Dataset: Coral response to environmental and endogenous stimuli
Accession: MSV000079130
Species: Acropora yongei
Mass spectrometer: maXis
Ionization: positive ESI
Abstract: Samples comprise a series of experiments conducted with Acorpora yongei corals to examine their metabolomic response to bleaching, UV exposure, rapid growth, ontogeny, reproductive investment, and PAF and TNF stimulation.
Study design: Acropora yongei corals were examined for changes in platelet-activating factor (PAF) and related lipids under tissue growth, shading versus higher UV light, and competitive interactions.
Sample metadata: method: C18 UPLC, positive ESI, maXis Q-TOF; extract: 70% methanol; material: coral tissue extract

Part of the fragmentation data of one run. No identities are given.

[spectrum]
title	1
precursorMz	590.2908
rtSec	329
n|ProductMz|relative abundance
1|143.089|12
2|149.132|14
3|179.144|13
4|184.074|25
5|185.079|12
6|289.214|12
7|291.238|12
8|331.265|30
9|332.261|12
10|349.270|15
11|357.277|12
12|375.294|11
13|387.287|16
14|405.299|100
15|406.303|39
16|407.309|13
17|418.299|13
18|468.260|20

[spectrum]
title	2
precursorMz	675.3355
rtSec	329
n|ProductMz|relative abundance
1|109.102|37
2|121.098|36
3|133.106|41
4|149.134|48
5|159.117|37
6|161.134|33
7|163.060|36
8|171.120|32
9|173.134|52
10|175.150|39
11|199.146|34
12|215.178|48
13|241.198|50
14|259.207|63
15|277.222|51
16|333.243|36
17|351.255|37
18|673.343|100

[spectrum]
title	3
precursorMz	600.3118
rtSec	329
n|ProductMz|relative abundance
1|104.105|15
2|107.966|13
3|149.108|15
4|181.088|14
5|184.074|100
6|185.071|27
7|239.090|25
8|328.103|13
9|355.204|15
10|384.321|14
11|393.193|13
12|400.850|16
13|420.155|14
14|428.057|13
15|467.249|14
16|475.227|17
17|541.265|14
18|582.336|14

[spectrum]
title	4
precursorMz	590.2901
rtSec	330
n|ProductMz|relative abundance
1|104.106|3
2|137.139|3
3|173.021|5
4|175.152|4
5|180.109|3
6|184.075|100
7|185.075|9
8|187.147|3
9|289.211|7
10|331.263|5
11|347.248|3
12|349.276|8
13|352.266|4
14|382.178|3
15|405.302|23
16|406.301|10
17|468.259|6
18|588.372|4

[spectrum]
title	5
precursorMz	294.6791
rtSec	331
n|ProductMz|relative abundance
1|98.989|19
2|107.083|16
3|119.091|16
4|125.000|30
5|130.998|15
6|134.105|19
7|139.111|17
8|147.122|15
9|149.132|17
10|163.060|18
11|165.056|15
12|167.180|15
13|179.144|30
14|184.073|100
15|185.079|26
16|247.208|16
17|248.010|17
18|261.224|15

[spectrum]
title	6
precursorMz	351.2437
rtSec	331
n|ProductMz|relative abundance
1|91.053|38
2|105.070|71
3|107.086|61
4|117.071|33
5|119.086|100
6|129.069|31
7|131.084|36
8|133.102|81
9|135.118|43
10|145.102|34
11|147.119|58
12|157.100|38
13|159.116|34
14|161.132|47
15|162.133|32
16|175.148|61
17|241.195|46
18|259.205|34

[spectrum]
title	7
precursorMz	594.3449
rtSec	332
n|ProductMz|relative abundance
1|104.107|15
2|123.121|4
3|125.003|5
4|132.105|6
5|183.137|4
6|295.124|4
7|346.208|7
8|369.107|4
9|386.222|5
10|387.225|4
11|397.482|5
12|428.239|7
13|437.079|4
14|468.259|100
15|469.262|18
16|504.282|5
17|506.350|4
18|508.292|4

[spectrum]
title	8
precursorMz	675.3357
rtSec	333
n|ProductMz|relative abundance
1|123.121|28
2|133.101|41
3|145.050|35
4|145.104|30
5|147.118|27
6|159.118|28
7|161.132|62
8|163.062|85
9|163.148|26
10|171.112|24
11|173.131|24
12|175.149|61
13|177.125|24
14|241.197|60
15|259.207|100
16|260.209|32
17|351.251|48
18|673.347|44

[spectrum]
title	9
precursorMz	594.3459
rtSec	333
n|ProductMz|relative abundance
1|104.108|25
2|132.102|23
3|149.098|6
4|177.014|7
5|180.152|6
6|332.271|9
7|339.249|6
8|360.230|7
9|361.035|7
10|386.221|7
11|405.293|9
12|406.305|14
13|407.301|10
14|442.246|7
15|456.265|8
16|468.259|100
17|469.261|60
18|470.268|11

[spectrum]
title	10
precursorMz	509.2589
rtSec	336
n|ProductMz|relative abundance
1|104.108|100
2|121.105|23
3|123.039|23
4|132.102|56
5|164.081|21
6|173.096|25
7|178.109|26
8|179.112|23
9|206.122|23
10|220.930|22
11|265.162|21
12|309.179|22
13|314.848|21
14|337.802|20
15|348.222|25
16|367.893|21
17|429.796|31
18|434.276|22

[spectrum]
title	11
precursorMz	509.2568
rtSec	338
n|ProductMz|relative abundance
1|104.109|78
2|113.056|74
3|122.061|79
4|125.019|71
5|172.994|85
6|179.109|78
7|220.931|92
8|223.149|71
9|252.124|100
10|271.168|92
11|280.192|85
12|321.172|75
13|338.128|74
14|347.168|73
15|391.219|74
16|422.001|86
17|506.293|77
18|506.333|88

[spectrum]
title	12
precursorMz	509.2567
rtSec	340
n|ProductMz|relative abundance
1|104.107|100
2|111.082|64
3|135.119|57
4|151.075|71
5|164.078|61
6|193.113|65
7|243.086|64
8|265.045|82
9|265.142|59
10|291.949|78
11|330.154|56
12|333.213|72
13|335.225|59
14|349.236|58
15|373.856|57
16|425.360|73
17|443.188|68
18|494.292|63

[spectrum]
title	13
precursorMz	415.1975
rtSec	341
n|ProductMz|relative abundance
1|100.054|12
2|104.069|13
3|107.085|13
4|119.085|100
5|120.090|16
6|133.068|12
7|135.080|22
8|136.088|13
9|147.083|12
10|149.015|14
11|151.146|14
12|156.047|17
13|174.076|14
14|179.098|13
15|235.132|12
16|273.849|12
17|276.884|12
18|413.280|13

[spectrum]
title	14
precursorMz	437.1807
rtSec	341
n|ProductMz|relative abundance
1|107.046|61
2|111.115|61
3|120.027|100
4|163.149|66
5|179.016|63
6|181.008|69
7|196.106|64
8|249.080|71
9|265.139|64
10|279.100|60
11|295.017|88
12|303.133|98
13|315.091|73
14|321.200|77
15|332.160|73
16|357.120|66
17|373.021|70
18|435.283|65

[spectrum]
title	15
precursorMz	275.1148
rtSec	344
n|ProductMz|relative abundance
1|98.976|35
2|111.044|15
3|118.030|17
4|119.085|27
5|126.027|14
6|131.003|100
7|131.044|14
8|133.114|13
9|147.030|29
10|147.122|14
11|149.013|24
12|156.036|30
13|158.994|15
14|175.089|19
15|185.908|19
16|191.025|14
17|205.035|15
18|220.925|15

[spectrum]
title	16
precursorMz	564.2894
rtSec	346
n|ProductMz|relative abundance
1|120.090|8
2|133.101|8
3|145.100|13
4|146.983|100
5|173.132|12
6|177.109|8
7|235.080|8
8|240.092|9
9|305.180|8
10|359.259|35
11|360.259|11
12|363.288|9
13|381.240|49
14|382.247|12
15|481.260|9
16|505.233|75
17|506.234|25
18|511.294|8

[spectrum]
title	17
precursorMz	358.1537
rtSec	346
n|ProductMz|relative abundance
1|108.061|23
2|147.032|34
3|156.037|44
4|163.147|23
5|171.002|30
6|187.108|22
7|203.152|22
8|213.167|22
9|219.055|34
10|223.116|22
11|228.058|42
12|231.120|26
13|237.066|41
14|277.138|100
15|293.066|63
16|294.056|24
17|311.069|28
18|318.179|32

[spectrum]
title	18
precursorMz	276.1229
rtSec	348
n|ProductMz|relative abundance
1|91.055|13
2|97.031|12
3|105.070|14
4|109.023|16
5|112.993|20
6|119.086|21
7|131.002|100
8|132.009|10
9|147.032|50
10|149.014|39
11|156.038|82
12|158.033|11
13|158.996|31
14|167.022|15
15|177.008|15
16|201.010|10
17|203.024|12
18|227.025|12

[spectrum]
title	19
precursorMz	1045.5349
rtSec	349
n|ProductMz|relative abundance
1|104.103|4
2|124.046|4
3|351.259|4
4|421.184|4
5|524.337|4
6|531.270|8
7|532.783|5
8|533.272|33
9|534.275|21
10|535.289|100
11|536.292|33
12|537.013|4
13|537.297|9
14|551.283|4
15|623.303|4
16|668.822|4
17|731.202|5
18|959.214|4

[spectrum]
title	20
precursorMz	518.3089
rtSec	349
n|ProductMz|relative abundance
1|104.109|24
2|104.134|17
3|124.090|15
4|131.086|15
5|146.989|15
6|156.027|15
7|184.074|100
8|185.078|18
9|201.008|14
10|221.111|14
11|229.050|14
12|244.211|14
13|276.130|18
14|277.215|15
15|372.073|14
16|417.240|22
17|429.215|21
18|500.317|20

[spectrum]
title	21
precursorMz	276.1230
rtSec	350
n|ProductMz|relative abundance
1|93.069|20
2|98.976|17
3|105.069|42
4|112.990|34
5|117.020|16
6|119.086|19
7|131.002|100
8|132.007|32
9|134.018|16
10|134.992|16
11|147.032|76
12|149.013|68
13|156.036|87
14|158.994|26
15|184.075|37
16|195.914|16
17|217.038|28
18|227.020|31

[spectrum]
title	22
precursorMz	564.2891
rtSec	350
n|ProductMz|relative abundance
1|91.036|4
2|104.108|26
3|146.984|21
4|176.995|4
5|327.113|5
6|347.139|5
7|359.261|7
8|381.241|8
9|431.217|4
10|447.199|4
11|461.203|10
12|461.238|6
13|465.254|4
14|470.857|5
15|505.234|100
16|506.235|47
17|507.224|4
18|536.381|4

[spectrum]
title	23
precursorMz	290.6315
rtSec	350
n|ProductMz|relative abundance
1|104.108|53
2|112.990|23
3|136.929|22
4|166.067|26
5|167.041|18
6|171.008|20
7|180.960|23
8|183.113|19
9|184.075|100
10|192.958|36
11|197.064|33
12|210.966|35
13|234.083|18
14|240.042|25
15|240.100|25
16|246.140|24
17|258.042|25
18|275.099|18

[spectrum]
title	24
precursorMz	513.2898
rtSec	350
n|ProductMz|relative abundance
1|104.107|100
2|117.071|24
3|119.083|24
4|121.102|20
5|132.102|44
6|135.078|13
7|135.118|15
8|147.119|13
9|159.117|13
10|161.133|19
11|163.148|21
12|179.155|13
13|213.162|17
14|241.197|19
15|241.241|15
16|259.202|15
17|351.254|15
18|511.292|27

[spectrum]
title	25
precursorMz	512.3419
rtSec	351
n|ProductMz|relative abundance
1|104.107|100
2|105.107|27
3|107.087|14
4|132.102|61
5|133.104|16
6|135.117|23
7|159.117|9
8|170.997|10
9|175.147|10
10|178.108|32
11|192.155|14
12|215.182|9
13|241.083|9
14|259.207|9
15|279.047|11
16|280.152|9
17|388.339|9
18|407.950|9

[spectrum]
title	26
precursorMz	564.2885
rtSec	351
n|ProductMz|relative abundance
1|95.088|15
2|104.106|38
3|105.113|15
4|123.041|15
5|137.137|20
6|146.983|26
7|185.133|18
8|253.101|16
9|324.895|16
10|333.249|21
11|348.192|14
12|380.243|14
13|381.239|15
14|389.190|14
15|431.531|14
16|503.319|18
17|505.233|100
18|506.233|92

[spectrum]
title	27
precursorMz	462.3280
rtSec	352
n|ProductMz|relative abundance
1|95.046|20
2|104.107|100
3|105.112|33
4|105.855|18
5|123.119|19
6|133.102|18
7|139.087|20
8|155.011|18
9|155.064|20
10|155.091|23
11|172.133|18
12|204.146|24
13|287.913|20
14|333.234|20
15|341.058|22
16|377.238|18
17|405.261|27
18|425.114|21

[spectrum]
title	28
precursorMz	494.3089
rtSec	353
n|ProductMz|relative abundance
1|103.040|12
2|104.107|40
3|105.115|11
4|107.083|9
5|117.069|9
6|119.069|10
7|121.102|19
8|123.040|10
9|125.003|10
10|149.096|9
11|159.115|10
12|184.075|100
13|199.153|10
14|284.049|9
15|405.265|13
16|450.833|9
17|491.309|10
18|492.316|9

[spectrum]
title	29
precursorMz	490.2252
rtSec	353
n|ProductMz|relative abundance
1|104.105|20
2|132.105|22
3|142.999|21
4|149.018|17
5|159.120|20
6|163.073|18
7|184.070|21
8|187.028|18
9|225.040|19
10|233.146|17
11|235.091|22
12|279.041|22
13|340.657|18
14|363.219|18
15|375.138|17
16|409.193|23
17|488.261|27
18|488.353|100

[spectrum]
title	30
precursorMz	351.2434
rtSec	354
n|ProductMz|relative abundance
1|95.086|57
2|105.071|51
3|119.086|62
4|121.101|100
5|129.071|42
6|131.086|42
7|133.102|58
8|145.102|33
9|147.115|45
10|149.136|38
11|157.103|39
12|159.120|40
13|161.133|59
14|163.144|43
15|173.130|37
16|185.134|40
17|199.151|74
18|241.198|35

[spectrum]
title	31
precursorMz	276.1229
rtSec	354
n|ProductMz|relative abundance
1|112.993|32
2|118.027|26
3|119.017|21
4|119.084|25
5|121.104|20
6|131.002|100
7|131.084|24
8|132.995|21
9|143.000|32
10|147.033|60
11|149.014|25
12|153.000|20
13|156.036|68
14|158.999|21
15|161.136|31
16|186.101|24
17|191.023|30
18|203.022|32

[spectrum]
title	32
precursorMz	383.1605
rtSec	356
n|ProductMz|relative abundance
1|147.032|18
2|156.035|66
3|158.998|46
4|177.006|29
5|181.087|17
6|182.037|21
7|184.030|17
8|184.097|17
9|191.039|32
10|221.121|32
11|228.057|100
12|237.067|18
13|293.054|25
14|300.919|18
15|302.143|98
16|321.060|23
17|367.197|23
18|369.199|21

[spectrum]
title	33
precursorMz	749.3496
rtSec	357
n|ProductMz|relative abundance
1|99.041|67
2|179.141|77
3|197.040|80
4|312.179|74
5|349.194|70
6|401.148|79
7|449.038|76
8|487.282|100
9|497.184|74
10|536.379|65
11|558.335|71
12|563.312|79
13|617.214|86
14|621.354|77
15|653.153|70
16|657.351|67
17|675.382|80
18|720.027|80

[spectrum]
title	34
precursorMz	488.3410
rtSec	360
n|ProductMz|relative abundance
1|93.073|13
2|104.108|100
3|105.113|11
4|107.966|8
5|123.079|14
6|132.103|30
7|170.088|8
8|187.113|9
9|213.165|8
10|227.052|8
11|252.137|8
12|273.899|8
13|307.166|10
14|334.891|8
15|385.177|9
16|385.818|8
17|485.208|11
18|485.773|10

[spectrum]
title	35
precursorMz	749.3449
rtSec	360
n|ProductMz|relative abundance
1|194.097|83
2|249.109|77
3|277.110|100
4|305.212|80
5|319.235|92
6|323.152|95
7|329.240|80
8|383.675|77
9|384.194|83
10|397.218|83
11|427.247|83
12|431.226|77
13|461.294|86
14|497.276|95
15|527.313|88
16|549.211|80
17|587.331|83
18|636.796|82

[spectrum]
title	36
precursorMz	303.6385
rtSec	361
n|ProductMz|relative abundance
1|104.108|19
2|112.991|31
3|117.071|15
4|124.999|32
5|135.927|14
6|140.023|16
7|162.946|24
8|166.943|14
9|181.028|30
10|184.075|100
11|210.969|25
12|212.241|16
13|223.065|17
14|224.104|18
15|240.097|84
16|241.104|29
17|258.105|18
18|267.122|15

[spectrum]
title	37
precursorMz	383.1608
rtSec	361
n|ProductMz|relative abundance
1|94.076|55
2|119.087|55
3|140.150|57
4|146.109|53
5|156.034|61
6|158.995|57
7|191.097|61
8|199.023|65
9|218.008|57
10|221.118|64
11|228.055|70
12|237.067|96
13|293.054|83
14|302.144|100
15|313.658|56
16|357.075|54
17|363.197|66
18|383.166|78

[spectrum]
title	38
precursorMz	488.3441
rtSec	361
n|ProductMz|relative abundance
1|83.866|34
2|104.107|82
3|132.100|100
4|189.009|49
5|191.033|33
6|240.925|54
7|243.210|33
8|279.037|36
9|279.100|39
10|292.142|38
11|331.145|33
12|332.203|36
13|348.303|34
14|356.744|38
15|367.196|40
16|373.244|33
17|407.202|36
18|429.305|35

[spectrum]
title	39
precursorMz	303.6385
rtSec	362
n|ProductMz|relative abundance
1|104.112|26
2|117.071|20
3|124.998|32
4|131.087|21
5|133.034|21
6|135.116|20
7|147.087|22
8|158.034|26
9|159.117|21
10|181.023|40
11|184.074|86
12|185.076|31
13|210.100|22
14|210.974|28
15|212.236|74
16|214.085|23
17|240.099|100
18|258.044|20

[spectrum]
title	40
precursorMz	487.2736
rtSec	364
n|ProductMz|relative abundance
1|191.025|67
2|195.098|66
3|233.079|63
4|239.146|89
5|243.126|69
6|244.077|100
7|249.108|63
8|276.083|70
9|279.053|83
10|287.120|84
11|301.168|64
12|318.922|74
13|340.253|71
14|349.028|69
15|386.905|69
16|391.140|64
17|401.085|66
18|409.036|64

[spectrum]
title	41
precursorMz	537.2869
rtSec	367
n|ProductMz|relative abundance
1|95.089|76
2|104.108|100
3|147.029|69
4|149.096|57
5|163.115|57
6|171.125|54
7|187.150|58
8|203.049|50
9|241.197|51
10|277.137|100
11|279.925|51
12|294.177|50
13|341.124|50
14|376.253|65
15|383.226|55
16|394.034|50
17|432.532|52
18|535.324|51

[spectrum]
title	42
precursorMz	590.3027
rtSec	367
n|ProductMz|relative abundance
1|104.107|34
2|107.048|6
3|146.982|9
4|184.073|8
5|207.999|10
6|237.147|6
7|331.192|6
8|331.265|9
9|349.140|6
10|385.276|13
11|407.256|9
12|417.008|7
13|445.223|7
14|503.277|6
15|504.275|6
16|531.246|100
17|532.256|39
18|533.259|13

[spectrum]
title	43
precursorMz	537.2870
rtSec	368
n|ProductMz|relative abundance
1|104.105|64
2|145.101|100
3|149.098|68
4|161.135|64
5|165.128|82
6|173.102|78
7|177.083|62
8|183.135|64
9|205.120|64
10|221.123|84
11|249.093|68
12|283.138|64
13|285.221|76
14|293.052|73
15|319.149|66
16|400.050|68
17|471.103|82
18|520.411|63

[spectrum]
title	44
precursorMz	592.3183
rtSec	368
n|ProductMz|relative abundance
1|104.110|11
2|146.982|100
3|164.992|9
4|207.998|22
5|211.153|7
6|387.286|48
7|388.296|10
8|389.288|8
9|405.302|6
10|409.269|24
11|410.283|8
12|487.225|6
13|491.840|6
14|503.264|11
15|531.237|14
16|532.254|13
17|533.261|61
18|534.270|22

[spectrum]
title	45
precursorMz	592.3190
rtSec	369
n|ProductMz|relative abundance
1|104.107|8
2|146.983|100
3|184.074|9
4|188.014|8
5|207.998|12
6|237.143|9
7|283.127|8
8|331.263|9
9|387.289|42
10|388.301|21
11|390.183|8
12|409.270|17
13|477.112|9
14|491.861|8
15|531.253|25
16|533.261|63
17|534.268|13
18|557.274|8

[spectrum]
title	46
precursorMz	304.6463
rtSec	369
n|ProductMz|relative abundance
1|98.983|25
2|104.107|42
3|105.068|26
4|118.919|24
5|124.998|29
6|162.943|25
7|181.026|43
8|184.076|100
9|192.957|37
10|198.964|37
11|200.930|25
12|212.243|38
13|233.088|25
14|239.953|24
15|240.100|78
16|241.116|34
17|266.112|26
18|285.130|25

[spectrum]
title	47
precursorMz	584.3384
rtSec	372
n|ProductMz|relative abundance
1|175.070|15
2|195.104|13
3|202.047|13
4|369.205|18
5|381.206|25
6|384.216|14
7|425.260|16
8|432.056|14
9|440.193|13
10|481.254|13
11|481.264|13
12|481.303|14
13|482.266|23
14|513.304|15
15|525.280|100
16|526.289|52
17|527.292|16
18|548.379|13

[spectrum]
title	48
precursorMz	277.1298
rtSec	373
n|ProductMz|relative abundance
1|107.962|12
2|109.106|11
3|121.104|22
4|143.948|11
5|149.024|100
6|164.035|13
7|165.053|12
8|174.865|11
9|177.010|16
10|184.081|11
11|198.967|10
12|211.994|11
13|216.940|11
14|217.043|11
15|218.991|11
16|228.959|10
17|230.948|14
18|262.940|14

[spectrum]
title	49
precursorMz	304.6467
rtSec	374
n|ProductMz|relative abundance
1|95.114|62
2|101.954|76
3|105.113|67
4|107.089|69
5|112.991|79
6|123.132|67
7|158.040|62
8|161.044|64
9|180.957|84
10|184.076|100
11|192.961|80
12|198.101|65
13|202.059|62
14|210.973|64
15|212.244|63
16|243.288|75
17|266.116|71
18|296.057|95

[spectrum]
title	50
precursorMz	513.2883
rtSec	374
n|ProductMz|relative abundance
1|104.103|74
2|174.137|39
3|184.074|100
4|200.960|39
5|209.118|47
6|241.120|43
7|247.954|43
8|273.131|41
9|297.062|39
10|313.268|52
11|341.084|48
12|387.148|43
13|388.382|53
14|389.230|45
15|404.845|46
16|423.306|40
17|474.894|43
18|485.782|41

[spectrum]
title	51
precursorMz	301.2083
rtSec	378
n|ProductMz|relative abundance
1|105.071|43
2|115.056|58
3|117.070|100
4|119.087|78
5|129.071|48
6|131.087|70
7|132.087|28
8|133.101|35
9|135.081|30
10|135.117|24
11|142.080|27
12|143.086|30
13|145.104|50
14|157.099|30
15|159.117|43
16|161.132|30
17|173.132|35
18|181.103|33

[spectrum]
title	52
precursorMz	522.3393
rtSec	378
n|ProductMz|relative abundance
1|107.066|8
2|121.102|9
3|124.998|11
4|179.072|8
5|184.074|100
6|185.084|11
7|193.172|9
8|205.080|7
9|250.146|7
10|269.134|8
11|321.215|7
12|337.207|8
13|339.172|8
14|347.183|7
15|398.110|7
16|427.220|8
17|445.265|10
18|489.297|7

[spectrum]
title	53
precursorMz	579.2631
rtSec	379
n|ProductMz|relative abundance
1|115.039|5
2|123.039|4
3|170.046|4
4|212.982|6
5|230.995|10
6|231.995|4
7|249.006|9
8|268.018|4
9|341.054|21
10|341.113|4
11|344.042|3
12|353.266|100
13|354.268|17
14|355.266|6
15|359.230|4
16|386.142|4
17|395.268|6
18|479.255|4

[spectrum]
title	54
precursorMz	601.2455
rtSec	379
n|ProductMz|relative abundance
1|104.105|60
2|113.062|60
3|150.140|61
4|171.002|60
5|198.971|64
6|210.964|57
7|270.997|100
8|272.987|58
9|288.995|83
10|313.271|69
11|343.031|65
12|345.034|67
13|373.241|57
14|381.261|63
15|409.020|57
16|415.222|67
17|431.320|60
18|596.966|88

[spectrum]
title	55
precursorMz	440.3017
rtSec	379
n|ProductMz|relative abundance
1|92.055|19
2|98.986|18
3|115.080|20
4|143.085|18
5|155.013|33
6|179.096|19
7|207.143|18
8|223.057|20
9|227.180|17
10|253.145|18
11|266.284|100
12|267.290|21
13|268.295|21
14|284.294|37
15|295.161|20
16|349.895|22
17|365.210|23
18|438.296|21

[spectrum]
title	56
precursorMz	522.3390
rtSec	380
n|ProductMz|relative abundance
1|140.153|16
2|184.074|100
3|223.146|15
4|237.107|14
5|241.003|13
6|243.117|15
7|249.200|12
8|265.110|14
9|291.198|15
10|325.089|11
11|325.136|17
12|376.929|14
13|387.171|12
14|417.206|13
15|445.300|12
16|453.233|13
17|460.238|12
18|461.302|12

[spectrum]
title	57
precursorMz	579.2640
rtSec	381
n|ProductMz|relative abundance
1|135.119|9
2|149.025|20
3|217.119|8
4|230.995|22
5|249.007|20
6|249.163|8
7|250.997|8
8|309.206|9
9|335.192|8
10|341.056|21
11|342.053|14
12|349.192|8
13|353.268|100
14|354.268|27
15|395.270|9
16|453.278|14
17|461.233|9
18|479.305|10

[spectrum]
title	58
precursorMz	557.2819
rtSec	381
n|ProductMz|relative abundance
1|95.096|12
2|96.089|10
3|99.116|11
4|109.099|16
5|123.112|15
6|137.139|14
7|139.156|11
8|141.168|10
9|155.176|10
10|165.170|10
11|182.086|11
12|191.003|13
13|221.226|17
14|239.239|88
15|240.242|23
16|313.277|100
17|314.277|17
18|401.692|10

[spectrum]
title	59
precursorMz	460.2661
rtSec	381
n|ProductMz|relative abundance
1|120.967|23
2|145.998|18
3|176.993|93
4|178.001|8
5|192.957|8
6|195.005|8
7|217.122|4
8|220.032|5
9|240.897|5
10|266.288|4
11|337.273|11
12|346.964|5
13|375.290|5
14|399.226|9
15|400.232|6
16|417.238|100
17|418.242|26
18|419.248|13

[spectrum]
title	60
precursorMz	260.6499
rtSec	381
n|ProductMz|relative abundance
1|112.993|18
2|118.921|56
3|124.081|16
4|136.932|100
5|140.924|16
6|149.014|17
7|154.944|66
8|162.949|29
9|174.949|16
10|184.073|43
11|192.959|23
12|210.973|38
13|212.984|17
14|217.020|17
15|218.935|20
16|236.989|16
17|239.002|16
18|249.998|17

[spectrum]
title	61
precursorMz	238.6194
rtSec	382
n|ProductMz|relative abundance
1|93.067|19
2|108.977|15
3|110.977|18
4|112.990|18
5|118.921|63
6|125.094|15
7|126.971|18
8|136.932|100
9|154.941|25
10|155.945|15
11|157.070|18
12|162.942|17
13|172.958|16
14|176.958|15
15|180.951|16
16|192.958|22
17|198.967|27
18|200.114|17

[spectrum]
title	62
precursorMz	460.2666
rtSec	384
n|ProductMz|relative abundance
1|120.967|12
2|123.088|4
3|146.000|7
4|164.007|4
5|176.992|70
6|195.005|13
7|221.934|4
8|263.237|3
9|266.283|5
10|277.149|4
11|317.062|3
12|337.277|10
13|338.272|5
14|399.231|9
15|399.314|3
16|403.284|4
17|417.238|100
18|418.243|24

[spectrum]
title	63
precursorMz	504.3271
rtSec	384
n|ProductMz|relative abundance
1|104.107|41
2|146.979|9
3|151.119|6
4|203.152|6
5|220.016|6
6|242.014|10
7|309.122|7
8|319.230|7
9|401.240|7
10|401.293|6
11|435.260|6
12|441.159|6
13|443.258|6
14|443.327|6
15|445.269|100
16|446.274|12
17|472.737|6
18|478.296|6

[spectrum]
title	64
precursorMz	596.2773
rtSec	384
n|ProductMz|relative abundance
1|109.098|4
2|110.022|6
3|120.967|18
4|146.983|14
5|147.100|4
6|175.031|4
7|184.074|12
8|207.999|100
9|208.031|4
10|209.004|8
11|271.247|4
12|328.110|4
13|389.306|37
14|390.314|8
15|411.286|5
16|494.301|5
17|509.268|14
18|535.287|6

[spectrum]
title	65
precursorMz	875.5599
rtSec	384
n|ProductMz|relative abundance
1|261.065|9
2|308.027|11
3|389.321|12
4|420.284|13
5|421.290|10
6|422.312|10
7|435.235|14
8|438.299|100
9|439.303|53
10|440.302|15
11|521.283|11
12|595.231|10
13|597.286|11
14|601.237|14
15|619.304|11
16|744.239|12
17|757.206|9
18|860.237|13

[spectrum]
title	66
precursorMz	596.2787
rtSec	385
n|ProductMz|relative abundance
1|110.020|15
2|120.965|15
3|146.981|42
4|147.992|11
5|156.057|11
6|165.097|11
7|184.077|11
8|207.999|100
9|250.187|11
10|282.979|17
11|313.203|11
12|371.227|13
13|389.303|58
14|390.310|21
15|453.278|16
16|509.272|16
17|535.282|27
18|536.289|13

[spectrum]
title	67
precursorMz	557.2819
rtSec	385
n|ProductMz|relative abundance
1|95.087|24
2|98.990|10
3|104.077|10
4|109.102|23
5|120.991|9
6|125.130|11
7|152.151|9
8|155.007|12
9|179.179|9
10|239.236|74
11|240.242|21
12|257.251|37
13|293.212|11
14|313.274|100
15|313.324|9
16|314.280|16
17|328.143|10
18|348.256|10

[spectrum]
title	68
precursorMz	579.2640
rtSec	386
n|ProductMz|relative abundance
1|117.072|11
2|146.975|13
3|167.981|9
4|231.106|8
5|249.005|11
6|269.039|14
7|273.273|8
8|280.122|7
9|341.052|18
10|346.090|8
11|353.269|100
12|354.269|38
13|355.273|9
14|437.072|12
15|445.282|8
16|576.388|35
17|576.871|8
18|577.393|20

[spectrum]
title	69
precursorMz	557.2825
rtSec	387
n|ProductMz|relative abundance
1|109.101|22
2|113.134|13
3|127.034|14
4|147.110|15
5|165.164|30
6|184.076|15
7|222.237|15
8|239.125|14
9|239.239|24
10|247.121|13
11|275.259|16
12|293.171|14
13|308.077|14
14|310.187|15
15|313.276|100
16|314.281|32
17|387.297|21
18|482.353|13

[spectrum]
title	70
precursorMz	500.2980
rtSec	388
n|ProductMz|relative abundance
1|106.066|84
2|124.077|100
3|125.003|11
4|125.076|27
5|149.137|11
6|181.027|26
7|204.044|35
8|205.044|11
9|221.159|11
10|228.954|11
11|249.078|12
12|251.070|13
13|260.073|23
14|275.089|13
15|315.188|19
16|318.923|13
17|381.227|11
18|410.867|11

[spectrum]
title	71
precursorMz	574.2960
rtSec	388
n|ProductMz|relative abundance
1|98.982|10
2|104.105|16
3|106.049|18
4|119.087|15
5|135.118|19
6|141.090|12
7|173.023|19
8|184.074|81
9|189.171|13
10|199.151|10
11|217.196|11
12|315.272|13
13|316.273|11
14|389.306|100
15|390.309|27
16|391.312|18
17|402.301|17
18|554.384|10

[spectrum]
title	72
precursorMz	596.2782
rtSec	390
n|ProductMz|relative abundance
1|155.143|15
2|178.997|18
3|184.078|15
4|186.079|15
5|195.002|20
6|208.003|32
7|249.160|20
8|282.042|22
9|389.304|17
10|390.310|21
11|411.284|19
12|429.288|17
13|491.254|42
14|492.264|32
15|509.258|100
16|510.267|44
17|535.282|38
18|578.281|19

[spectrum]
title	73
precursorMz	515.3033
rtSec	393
n|ProductMz|relative abundance
1|104.109|50
2|122.057|48
3|126.067|52
4|132.098|65
5|156.040|100
6|203.076|66
7|220.038|81
8|259.078|70
9|261.081|59
10|265.110|54
11|279.090|56
12|294.898|58
13|295.192|54
14|313.144|69
15|345.165|59
16|353.145|51
17|359.230|67
18|398.174|55

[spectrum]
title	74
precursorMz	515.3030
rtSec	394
n|ProductMz|relative abundance
1|104.109|84
2|106.955|90
3|122.062|59
4|157.987|67
5|205.191|75
6|259.078|100
7|273.174|56
8|288.193|63
9|337.886|74
10|344.418|63
11|345.238|60
12|357.131|57
13|401.293|57
14|409.177|62
15|429.289|57
16|457.347|67
17|486.320|59
18|496.210|67
